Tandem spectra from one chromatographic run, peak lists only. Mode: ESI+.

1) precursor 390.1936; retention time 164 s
- dominant [>33%]: 196.0585 / 178.0475
- intermediate [8-33%]: 136.0361 / 197.0618 / 144.0774 / 149.0226 / 243.1312 / 195.0760 / 129.0634 / 231.0941 / 213.0883 / 110.0695 / 120.0812 / 250.1086

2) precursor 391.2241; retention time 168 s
- dominant [>33%]: 196.0591 / 178.0497
- intermediate [8-33%]: 136.0423 / 129.1008
- minor [<8%]: 293.1268 / 179.0525 / 175.1214 / 177.0547 / 148.1115 / 136.0718 / 197.0600 / 216.0962 / 149.0217 / 240.1323

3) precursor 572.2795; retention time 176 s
- dominant [>33%]: 215.1385 / 356.1873 / 257.1206
- intermediate [8-33%]: 570.3209 / 187.1054 / 217.1154 / 216.1389 / 357.1899 / 328.1949 / 572.2752 / 385.2397 / 196.0602 / 312.1510 / 136.0772

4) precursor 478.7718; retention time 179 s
- dominant [>33%]: 217.1143 / 196.0577 / 226.1162
- intermediate [8-33%]: 325.1899 / 199.1048 / 129.1025 / 177.1087 / 136.0742 / 178.0515 / 218.1161 / 164.0343 / 281.1094 / 198.1238 / 231.1064

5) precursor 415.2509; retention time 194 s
- dominant [>33%]: 273.1199 / 260.0886 / 255.1110 / 138.0921 / 200.0686
- intermediate [8-33%]: 274.1213 / 168.0627 / 277.1134 / 86.0954 / 120.0791 / 124.0741 / 229.0975 / 275.1221 / 139.0966

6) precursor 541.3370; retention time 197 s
- dominant [>33%]: 191.0691 / 541.3309
- intermediate [8-33%]: 377.2543 / 277.1880 / 248.1232 / 192.0707 / 215.1369 / 112.1090 / 129.0992 / 136.0770 / 177.0579 / 301.0665 / 206.1151 / 362.2399

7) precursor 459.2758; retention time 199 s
- dominant [>33%]: 299.0984 / 317.1107 / 138.0900
- intermediate [8-33%]: 304.0803 / 303.0951 / 286.0725 / 281.0826 / 238.1134 / 318.1096 / 86.0977 / 143.1195 / 321.1072 / 171.0601 / 182.0824

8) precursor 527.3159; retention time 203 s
- dominant [>33%]: 525.2839 / 200.1366 / 187.1061
- intermediate [8-33%]: 228.1339 / 155.1164 / 201.1226 / 120.0796 / 188.1125
- minor [<8%]: 136.0757 / 213.1213 / 143.1171 / 203.1094 / 110.0735 / 110.0587

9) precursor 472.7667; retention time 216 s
- dominant [>33%]: 317.1111
- intermediate [8-33%]: 318.1152 / 242.1499 / 335.1203 / 243.1331 / 299.1011 / 428.2547
- minor [<8%]: 183.1105 / 101.0726 / 339.1624 / 211.1087 / 197.1290 / 182.0792 / 215.1368

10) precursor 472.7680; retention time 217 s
- dominant [>33%]: 317.1102
- intermediate [8-33%]: 428.2587 / 318.1143 / 242.1477 / 243.1308 / 197.1300 / 183.1108 / 335.1228 / 339.1626 / 299.1009 / 211.1064 / 138.0906
- minor [<8%]: 175.1206 / 101.0714

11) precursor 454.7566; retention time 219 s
- dominant [>33%]: 317.1114 / 321.1074 / 304.0778
- intermediate [8-33%]: 138.0902 / 299.1013 / 168.0653 / 189.0891 / 436.1024 / 207.1149 / 229.1516
- minor [<8%]: 116.0710 / 201.1274 / 438.1260 / 303.0927

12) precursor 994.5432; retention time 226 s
- dominant [>33%]: 768.3740 / 769.3730 / 994.5510
- intermediate [8-33%]: 770.3899 / 671.3203 / 317.1146
- minor [<8%]: 992.3825 / 279.1433 / 602.0485 / 263.1340 / 717.1184 / 291.1837 / 562.1901 / 771.3860

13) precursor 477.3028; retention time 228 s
- dominant [>33%]: 199.1808 / 227.1736 / 462.0927
- intermediate [8-33%]: 284.1238 / 218.1489 / 86.0986 / 317.1146 / 397.2092 / 318.1169 / 228.1765 / 444.0805 / 243.1322 / 369.2104 / 155.0817

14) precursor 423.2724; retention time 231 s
- dominant [>33%]: 180.0994 / 404.0854 / 303.1645
- intermediate [8-33%]: 386.0806 / 133.0851 / 405.0832 / 208.0964 / 406.0929
- minor [<8%]: 407.1021 / 189.0695 / 89.0602 / 181.1031 / 107.0482 / 177.1113

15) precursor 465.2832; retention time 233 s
- dominant [>33%]: 450.1271 / 448.1154 / 133.0855 / 177.1115 / 180.1005
- intermediate [8-33%]: 432.1168 / 448.0682 / 430.0636 / 446.0944 / 89.0606 / 430.0986 / 199.1033 / 449.0774 / 131.0712

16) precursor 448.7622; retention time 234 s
- dominant [>33%]: 187.1069
- intermediate [8-33%]: 242.1470 / 180.1017 / 357.1912 / 243.1102 / 129.0682
- minor [<8%]: 339.1633 / 247.1677 / 356.1859 / 185.1256 / 228.1322 / 86.0948 / 205.1264 / 226.0854

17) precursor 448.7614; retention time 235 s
- dominant [>33%]: 187.1066
- intermediate [8-33%]: 243.1084 / 180.1016 / 242.1496 / 120.0787 / 339.1629 / 200.1404 / 129.1002 / 356.1919
- minor [<8%]: 188.1151 / 86.0965 / 372.1407 / 326.1250 / 156.0779

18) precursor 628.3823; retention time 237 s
- dominant [>33%]: 133.0848 / 177.1126 / 195.1228 / 89.0595
- intermediate [8-33%]: 327.2003 / 239.1483 / 283.1741 / 371.2281 / 415.2505 / 243.1209 / 199.0959 / 331.1777 / 287.1471 / 375.2006

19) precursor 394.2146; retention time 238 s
- dominant [>33%]: 180.1000
- intermediate [8-33%]: 124.0760 / 181.1031
- minor [<8%]: 374.1079 / 303.1624 / 138.0902

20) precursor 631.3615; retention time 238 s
- dominant [>33%]: 133.0863 / 177.1111
- intermediate [8-33%]: 239.1462 / 327.1989 / 283.1724 / 221.1344 / 134.0903 / 195.1227 / 89.0593 / 303.1658 / 287.1482 / 415.2486 / 261.1313 / 173.0767

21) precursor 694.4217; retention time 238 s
- dominant [>33%]: 133.0856 / 177.1112
- intermediate [8-33%]: 283.1706 / 239.1467 / 327.2023 / 221.1360 / 213.1196 / 175.0943 / 305.1549 / 375.2014 / 371.2171 / 195.1225 / 155.0724 / 134.0873

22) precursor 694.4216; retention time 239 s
- dominant [>33%]: 133.0848 / 177.1097
- intermediate [8-33%]: 327.1989 / 89.0598 / 221.1352 / 415.2488 / 283.1695 / 331.1729 / 131.0681 / 349.1819 / 239.1474 / 243.1199 / 195.1167 / 134.0909

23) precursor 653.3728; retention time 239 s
- dominant [>33%]: 133.0852 / 177.1103
- intermediate [8-33%]: 287.1464 / 327.2002 / 221.1382 / 283.1711 / 239.1493 / 331.1736 / 195.1195 / 243.1216 / 89.0601 / 131.0708 / 175.0973 / 261.1291

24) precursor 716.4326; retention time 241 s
- dominant [>33%]: 133.0857 / 177.1111 / 221.1374 / 327.2000 / 283.1733
- intermediate [8-33%]: 239.1496 / 331.1732 / 229.1509 / 175.0965 / 265.1624 / 243.1302 / 437.2294 / 89.0579 / 199.0918

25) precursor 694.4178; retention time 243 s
- dominant [>33%]: 133.0855 / 177.1113
- intermediate [8-33%]: 371.2238 / 221.1354 / 283.1742 / 287.1471 / 239.1478 / 375.1936 / 89.0601 / 415.2510 / 175.0947 / 199.0981 / 155.0689 / 151.0957

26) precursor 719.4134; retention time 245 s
- dominant [>33%]: 133.0848 / 177.1105 / 89.0618
- intermediate [8-33%]: 283.1743 / 327.1954 / 195.1202 / 239.1470 / 221.1390 / 371.2236 / 305.1623 / 375.2069 / 287.1460 / 415.2477 / 331.1722

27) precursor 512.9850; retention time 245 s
- dominant [>33%]: 133.0846 / 229.1529 / 177.1097
- intermediate [8-33%]: 89.0611 / 239.1468 / 113.0590 / 195.1201 / 386.1373 / 221.1332 / 243.1220 / 111.0440 / 331.1720 / 327.1913 / 233.0808

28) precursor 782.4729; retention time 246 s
- dominant [>33%]: 133.0853 / 177.1106
- intermediate [8-33%]: 371.2280 / 283.1716 / 221.1370 / 175.0986 / 476.3059 / 265.1637 / 287.1476 / 239.1450 / 89.0604 / 415.2376 / 419.2238 / 327.1941

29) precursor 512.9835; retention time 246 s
- dominant [>33%]: 133.0858 / 177.1117
- intermediate [8-33%]: 229.1535 / 155.0694 / 195.1205 / 89.0607 / 243.1206 / 87.0433 / 349.1825 / 327.1995 / 283.1756 / 481.2603 / 137.0588 / 393.2083

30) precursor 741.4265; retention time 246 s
- dominant [>33%]: 133.0855 / 177.1120
- intermediate [8-33%]: 239.1486 / 283.1745 / 221.1374 / 371.2287 / 419.2304 / 89.0601 / 327.1987 / 219.1200 / 195.1215 / 175.0950 / 415.2564 / 287.1474

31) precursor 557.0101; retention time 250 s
- dominant [>33%]: 133.0858 / 177.1088 / 89.0612 / 283.1746 / 175.0975
- intermediate [8-33%]: 155.0705 / 215.1384 / 229.1556 / 327.1990 / 459.2768 / 199.0929 / 305.1469 / 481.2676 / 375.1960

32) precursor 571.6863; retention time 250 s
- dominant [>33%]: 133.0855 / 177.1139
- intermediate [8-33%]: 432.2865 / 229.1141 / 201.1197 / 459.2738 / 419.2350 / 221.1351 / 175.0991 / 243.1265 / 283.1771 / 569.3137 / 215.1347 / 197.0781

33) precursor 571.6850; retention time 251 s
- dominant [>33%]: 133.0836 / 177.1111
- intermediate [8-33%]: 89.0596 / 229.1550 / 327.2015 / 221.1377 / 195.1229 / 239.1446 / 155.0696 / 273.1313 / 175.0933 / 180.0683 / 371.2274 / 137.0620

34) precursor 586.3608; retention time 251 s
- dominant [>33%]: 133.0876 / 177.1147
- intermediate [8-33%]: 371.2291 / 283.1748 / 175.0943 / 180.1018 / 239.1472 / 415.2550 / 327.1996 / 89.0614 / 229.1553 / 422.1047 / 303.1622 / 199.1840

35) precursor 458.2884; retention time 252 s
- dominant [>33%]: 414.2972
- intermediate [8-33%]: 458.2901 / 415.3018
- minor [<8%]: 98.0981 / 108.0833 / 396.2924 / 197.1250 / 180.1006 / 214.0215 / 271.1673 / 397.2885 / 421.1445 / 279.0688 / 331.1230

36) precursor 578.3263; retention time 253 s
- dominant [>33%]: 578.3263 / 225.1216
- intermediate [8-33%]: 180.1001 / 364.1914 / 319.1731 / 322.1719 / 418.2482 / 226.1261 / 347.1699 / 229.1514 / 220.0332 / 345.1489 / 116.0721 / 166.0843

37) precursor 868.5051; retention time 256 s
- dominant [>33%]: 868.5083
- minor [<8%]: 303.1703 / 283.1660 / 365.1465 / 229.1520 / 287.1790 / 100.0562 / 133.1020 / 183.0984 / 113.0632 / 169.1259 / 128.0515 / 109.1010 / 198.1392

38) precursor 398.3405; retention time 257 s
- dominant [>33%]: 398.3400
- intermediate [8-33%]: 363.1314 / 381.1468 / 382.1509 / 131.0908
- minor [<8%]: 217.1282 / 197.1278 / 236.0816 / 130.0629 / 213.1216 / 79.0575 / 329.2030 / 138.0659 / 84.0801

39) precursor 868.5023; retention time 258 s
- dominant [>33%]: 868.5031
- minor [<8%]: 641.3717 / 476.1677 / 239.1465 / 396.1657 / 223.1374 / 154.0538 / 497.2764 / 603.1690 / 679.6910 / 347.1313 / 507.2696 / 173.1342 / 310.0555

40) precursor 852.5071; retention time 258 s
- dominant [>33%]: 852.5062
- minor [<8%]: 133.0829 / 525.2045 / 227.1047 / 471.2813 / 237.1458 / 525.2832 / 120.0809 / 188.0627 / 623.2953 / 436.0836 / 482.2337 / 291.1715 / 850.4659

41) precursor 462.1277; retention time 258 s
- dominant [>33%]: 426.1037 / 444.1151
- intermediate [8-33%]: 427.1061 / 445.1210 / 462.1225 / 428.1203 / 446.1227 / 398.1108
- minor [<8%]: 180.1053 / 289.1436 / 372.1184 / 137.0589 / 163.0615 / 370.1190

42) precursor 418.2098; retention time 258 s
- dominant [>33%]: 294.1348
- intermediate [8-33%]: 295.1360 / 249.1400
- minor [<8%]: 279.1127 / 130.0661 / 236.1328 / 144.0799 / 235.1245 / 234.1235 / 200.0418 / 357.0768 / 183.1251 / 205.1821 / 97.9980

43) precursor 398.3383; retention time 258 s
- dominant [>33%]: 398.3386
- intermediate [8-33%]: 381.1433 / 363.1344
- minor [<8%]: 364.1266 / 263.0787 / 382.1450 / 337.1535 / 382.1980 / 122.0715 / 136.0766 / 212.1580 / 279.0293 / 214.0839 / 235.0329

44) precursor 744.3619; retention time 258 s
- dominant [>33%]: 303.1693 / 180.1004
- intermediate [8-33%]: 304.1767 / 317.1095
- minor [<8%]: 277.2106 / 342.0875 / 200.1334 / 411.0269 / 235.1452 / 297.1129 / 279.1689 / 213.1207 / 247.1400 / 500.2880

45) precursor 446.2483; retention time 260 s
- dominant [>33%]: 398.3376 / 399.3422
- intermediate [8-33%]: 430.3299
- minor [<8%]: 85.0303 / 411.0926 / 120.0767 / 400.3450 / 429.0945 / 129.0539 / 446.2483 / 145.0534 / 412.0839 / 130.0592 / 289.1547

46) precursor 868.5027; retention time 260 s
- dominant [>33%]: 868.5034
- minor [<8%]: 133.0862

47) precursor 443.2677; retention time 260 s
- dominant [>33%]: 398.3384
- intermediate [8-33%]: 399.3394 / 129.0550
- minor [<8%]: 147.0638 / 85.0269 / 400.3516

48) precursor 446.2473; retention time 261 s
- dominant [>33%]: 430.3267 / 398.3389
- intermediate [8-33%]: 399.3367 / 431.3385 / 156.0707
- minor [<8%]: 444.2984 / 283.1134 / 164.1143 / 160.1149 / 406.2404 / 262.1906 / 113.0643 / 264.0875 / 327.0790

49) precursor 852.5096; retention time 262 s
- dominant [>33%]: 852.5074

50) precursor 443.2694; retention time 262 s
- dominant [>33%]: 398.3367
- intermediate [8-33%]: 399.3434
- minor [<8%]: 423.1486 / 145.0517 / 261.0844 / 262.1273 / 422.2826 / 118.0632 / 151.1103 / 361.1739 / 135.1178 / 260.1372 / 332.1175 / 224.1575

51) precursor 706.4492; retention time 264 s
- dominant [>33%]: 706.4513
- minor [<8%]: 89.0590 / 81.0354 / 180.1027 / 126.0524 / 360.2256 / 229.1581 / 159.0883 / 215.1356 / 225.1282

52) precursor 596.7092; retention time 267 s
- dominant [>33%]: 593.3276 / 594.3259
- intermediate [8-33%]: 344.1662 / 345.1692 / 470.2518 / 343.1668 / 468.2451 / 469.2431 / 177.1112
- minor [<8%]: 180.1015 / 346.1756 / 238.1391 / 482.2414 / 593.1492

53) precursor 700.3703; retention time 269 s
- dominant [>33%]: 180.1017 / 303.1696
- intermediate [8-33%]: 273.1208 / 181.1033 / 398.2011 / 274.1238 / 304.1754 / 698.4088 / 263.1094 / 430.3391
- minor [<8%]: 182.0824 / 387.1969 / 365.1678 / 489.2880

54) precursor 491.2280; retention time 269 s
- dominant [>33%]: 414.3349 / 396.3252
- minor [<8%]: 159.0847 / 281.1519 / 415.3315 / 155.0992 / 415.3610 / 333.0379 / 192.0635 / 272.1324 / 299.2422

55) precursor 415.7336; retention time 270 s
- dominant [>33%]: 399.0920 / 279.1302 / 381.0808 / 294.1305
- intermediate [8-33%]: 151.0740 / 211.1452 / 183.0253 / 299.0894 / 136.0708 / 225.1166 / 400.0956 / 280.1422 / 172.1368 / 295.1323

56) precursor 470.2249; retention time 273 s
- dominant [>33%]: 345.1418
- intermediate [8-33%]: 452.1250 / 434.1073 / 346.1453
- minor [<8%]: 180.1020 / 285.1182 / 453.1189 / 207.0909 / 317.1472 / 138.0543

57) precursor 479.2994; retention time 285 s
- dominant [>33%]: 380.3285 / 238.1195 / 398.3367
- intermediate [8-33%]: 381.3344 / 268.1291 / 399.3433 / 211.1108 / 239.1243 / 382.3377
- minor [<8%]: 479.2996 / 224.0837 / 207.0914 / 206.0722 / 400.3570

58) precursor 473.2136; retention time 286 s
- dominant [>33%]: 207.0909 / 300.1448 / 185.0944 / 199.1122 / 211.1082 / 179.0849 / 285.1417 / 178.0769 / 328.1490
- intermediate [8-33%]: 197.0953 / 349.1742 / 145.0639 / 215.1057 / 173.0955

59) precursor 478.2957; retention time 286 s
- dominant [>33%]: 238.1221 / 380.3291 / 268.1323
- intermediate [8-33%]: 398.3404 / 239.1231 / 211.1095 / 224.0824 / 478.2987 / 381.3325 / 210.0921 / 182.0975 / 382.3417
- minor [<8%]: 181.1043 / 432.1690

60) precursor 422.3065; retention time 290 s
- dominant [>33%]: 389.0716 / 371.0615 / 333.0836
- intermediate [8-33%]: 361.0779 / 407.0793 / 317.0898 / 315.0733 / 303.0742 / 321.0761 / 269.0564 / 343.0678 / 225.1548 / 301.1448 / 151.1097

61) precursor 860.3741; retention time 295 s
- dominant [>33%]: 238.0601 / 294.0887
- intermediate [8-33%]: 296.0836 / 295.0876 / 239.0686 / 409.1463 / 235.0941 / 474.1979 / 322.1645 / 377.1212 / 353.1805 / 378.1234
- minor [<8%]: 291.1472 / 700.3025

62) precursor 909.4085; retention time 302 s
- dominant [>33%]: 455.2049
- intermediate [8-33%]: 456.2069 / 413.1940 / 414.2008
- minor [<8%]: 247.0969 / 457.2149 / 303.1600 / 353.1678 / 355.1473 / 197.1205 / 438.2011

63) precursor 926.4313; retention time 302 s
- dominant [>33%]: 455.2038 / 456.2076
- intermediate [8-33%]: 459.2331 / 247.0965
- minor [<8%]: 921.9995 / 477.2002 / 413.1932 / 923.0297 / 469.2206 / 457.2123 / 475.2350 / 113.0593 / 84.0811 / 189.1258

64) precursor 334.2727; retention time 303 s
- dominant [>33%]: 91.0559 / 119.0868 / 242.2088
- intermediate [8-33%]: 334.2773
- minor [<8%]: 243.2118 / 105.0328 / 214.1826 / 117.0697 / 107.0834 / 222.0972 / 87.0424 / 331.2142

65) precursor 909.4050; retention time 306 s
- dominant [>33%]: 455.2062
- intermediate [8-33%]: 456.2092 / 413.1947
- minor [<8%]: 437.1941 / 247.0959 / 457.2129 / 197.1165

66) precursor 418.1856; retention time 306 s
- dominant [>33%]: 244.0936 / 130.0650
- intermediate [8-33%]: 289.1259 / 245.0959 / 290.1320
- minor [<8%]: 131.0701 / 243.0859 / 287.1053

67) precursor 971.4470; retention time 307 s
- dominant [>33%]: 517.2415
- intermediate [8-33%]: 518.2448 / 439.2086 / 245.1162 / 455.2029 / 457.2190 / 421.2011 / 415.2048 / 397.2010 / 499.2329
- minor [<8%]: 379.1922 / 249.1113 / 393.2012 / 333.1840

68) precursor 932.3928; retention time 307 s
- dominant [>33%]: 477.1846
- intermediate [8-33%]: 478.1909 / 456.2123 / 495.1974 / 457.2082 / 455.2051
- minor [<8%]: 496.2048 / 479.1969 / 518.2274 / 458.2108 / 299.1251

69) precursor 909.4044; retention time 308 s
- dominant [>33%]: 455.2042
- intermediate [8-33%]: 456.2083 / 413.1937
- minor [<8%]: 395.1870 / 247.0947 / 169.0846 / 437.1966 / 457.2157 / 414.1989

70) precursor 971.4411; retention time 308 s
- dominant [>33%]: 517.2402
- intermediate [8-33%]: 518.2448 / 439.2080 / 245.1169 / 455.2014 / 457.2177 / 421.1996 / 440.2190 / 415.2079
- minor [<8%]: 351.1910 / 397.1977 / 249.1076 / 379.1888 / 499.2331

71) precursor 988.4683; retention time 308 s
- dominant [>33%]: 517.2431
- intermediate [8-33%]: 518.2465 / 539.2237 / 455.2032 / 439.2157
- minor [<8%]: 456.2107 / 519.2523 / 421.2044 / 415.2113 / 245.1165 / 457.2248

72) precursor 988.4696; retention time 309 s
- dominant [>33%]: 517.2437
- intermediate [8-33%]: 518.2448 / 539.2307 / 455.1969 / 439.2082 / 421.2025 / 474.2085 / 415.2117 / 456.2098 / 519.2553 / 245.1174
- minor [<8%]: 303.1720 / 201.1248 / 457.2283

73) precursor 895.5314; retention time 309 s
- dominant [>33%]: 379.2935
- intermediate [8-33%]: 361.2860 / 380.2995
- minor [<8%]: 362.2834 / 381.1876 / 229.1589 / 365.3096

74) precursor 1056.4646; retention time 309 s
- dominant [>33%]: 539.2231
- intermediate [8-33%]: 540.2288 / 518.2471 / 517.2429 / 519.2492
- minor [<8%]: 541.2434 / 544.3237 / 508.3120

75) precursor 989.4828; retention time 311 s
- dominant [>33%]: 517.2408
- intermediate [8-33%]: 518.2414 / 439.2131 / 245.1166 / 421.1926
- minor [<8%]: 201.1277 / 397.1981 / 415.2114 / 457.2202 / 361.1735 / 187.1118 / 357.2794 / 397.2685 / 519.2540

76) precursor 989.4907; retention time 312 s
- dominant [>33%]: 517.2382
- intermediate [8-33%]: 518.2470 / 397.2626 / 439.2105 / 440.2148 / 496.2458 / 539.2183 / 495.2366 / 351.1930 / 398.2583 / 497.2363 / 519.2397
- minor [<8%]: 397.2053 / 245.1195

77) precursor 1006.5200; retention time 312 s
- dominant [>33%]: 517.2402 / 518.2463
- intermediate [8-33%]: 155.0667 / 439.2137 / 534.2709 / 213.1131
- minor [<8%]: 539.2208 / 631.1415 / 230.1268 / 415.3077 / 249.1848 / 243.1137 / 127.0819 / 317.1677

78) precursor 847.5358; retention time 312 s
- dominant [>33%]: 357.2757
- intermediate [8-33%]: 358.2774 / 339.2586
- minor [<8%]: 321.2507 / 175.1456 / 375.2751 / 195.1283 / 360.1682 / 359.2761 / 203.1407 / 147.1181 / 181.1202 / 173.1382 / 187.1426

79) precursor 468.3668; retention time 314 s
- dominant [>33%]: 252.1345 / 253.1400
- intermediate [8-33%]: 196.1089 / 254.1425 / 162.0594 / 119.0862 / 225.1041
- minor [<8%]: 197.1156 / 297.2238 / 253.1912 / 203.1395 / 173.1369 / 121.1051 / 157.0937

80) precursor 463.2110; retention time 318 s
- dominant [>33%]: 252.1387
- intermediate [8-33%]: 253.1385 / 224.1032 / 196.1093
- minor [<8%]: 91.0526 / 426.0639 / 97.0667 / 463.2098 / 191.1434 / 302.2106 / 446.1557 / 180.0760 / 149.0994 / 229.2026

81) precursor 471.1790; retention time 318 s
- dominant [>33%]: 252.1362 / 282.1456 / 211.1084
- intermediate [8-33%]: 253.1399 / 181.0972 / 167.0864
- minor [<8%]: 196.1092 / 183.1171 / 209.0780 / 94.0669 / 199.1475 / 117.0690 / 182.1069 / 189.1645

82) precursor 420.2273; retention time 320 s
- dominant [>33%]: 295.1407 / 166.0836 / 130.0619
- intermediate [8-33%]: 296.1421 / 180.1003 / 286.0223 / 167.0883 / 131.0662 / 140.0669 / 281.1110 / 136.0765
- minor [<8%]: 280.1265 / 199.1486 / 258.0298

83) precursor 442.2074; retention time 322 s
- dominant [>33%]: 252.1343 / 196.1105
- intermediate [8-33%]: 253.1355 / 442.2038 / 146.0605 / 195.1174 / 224.1046
- minor [<8%]: 313.1498 / 189.0771 / 197.1339 / 318.1238 / 325.1526 / 317.1170 / 188.0678

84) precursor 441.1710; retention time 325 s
- dominant [>33%]: 252.1367 / 196.1112
- intermediate [8-33%]: 253.1409 / 117.0700
- minor [<8%]: 224.1057 / 197.1151 / 195.1129

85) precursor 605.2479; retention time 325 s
- dominant [>33%]: 480.1635
- intermediate [8-33%]: 481.1696 / 165.0163 / 299.1366 / 330.0991 / 180.0988 / 304.1745
- minor [<8%]: 271.2018 / 482.1743 / 147.1168 / 315.0942 / 257.1769 / 297.0708 / 355.2571

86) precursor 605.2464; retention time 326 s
- dominant [>33%]: 480.1617
- intermediate [8-33%]: 481.1691 / 330.0996 / 482.1841 / 315.0867
- minor [<8%]: 482.1583 / 136.0745 / 99.0798 / 155.0528 / 159.1101 / 149.0997 / 271.1995 / 297.1283 / 167.0893

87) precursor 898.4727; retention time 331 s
- dominant [>33%]: 441.2236 / 456.1968
- intermediate [8-33%]: 442.2270 / 457.1956
- minor [<8%]: 443.2258 / 458.2039 / 428.1904 / 463.2055 / 235.1064 / 300.1525

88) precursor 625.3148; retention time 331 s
- dominant [>33%]: 492.3066 / 493.3126
- intermediate [8-33%]: 339.2624 / 321.2572 / 229.1962 / 494.3192 / 177.1283 / 147.1154 / 159.1146 / 203.1427 / 175.1459 / 235.1588 / 215.1795 / 243.1737

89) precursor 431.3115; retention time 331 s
- dominant [>33%]: 207.0921 / 235.0973
- intermediate [8-33%]: 180.0806 / 190.0657 / 206.0836 / 178.0759
- minor [<8%]: 208.0746 / 289.1319 / 153.0712 / 205.0759 / 163.0525 / 192.0660 / 255.2076 / 145.0996

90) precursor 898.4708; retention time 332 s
- dominant [>33%]: 441.2242 / 456.1974 / 442.2258
- intermediate [8-33%]: 457.2028
- minor [<8%]: 458.2092 / 300.1511 / 463.2077 / 405.2088 / 443.2268 / 245.1129

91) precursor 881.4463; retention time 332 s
- dominant [>33%]: 441.2249 / 442.2256
- intermediate [8-33%]: 405.2021 / 456.1929 / 443.2430 / 245.1106
- minor [<8%]: 423.1925 / 458.2097 / 345.1758 / 235.0955 / 120.0827 / 416.1957 / 104.0728 / 207.1392

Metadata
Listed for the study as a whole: Homo sapiens, Bacteria
Mass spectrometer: Orbitrap Fusion
Preparation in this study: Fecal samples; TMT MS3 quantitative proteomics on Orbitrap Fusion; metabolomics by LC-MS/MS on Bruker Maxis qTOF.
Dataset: UC Severity Multiomics MSV000082094
Accession: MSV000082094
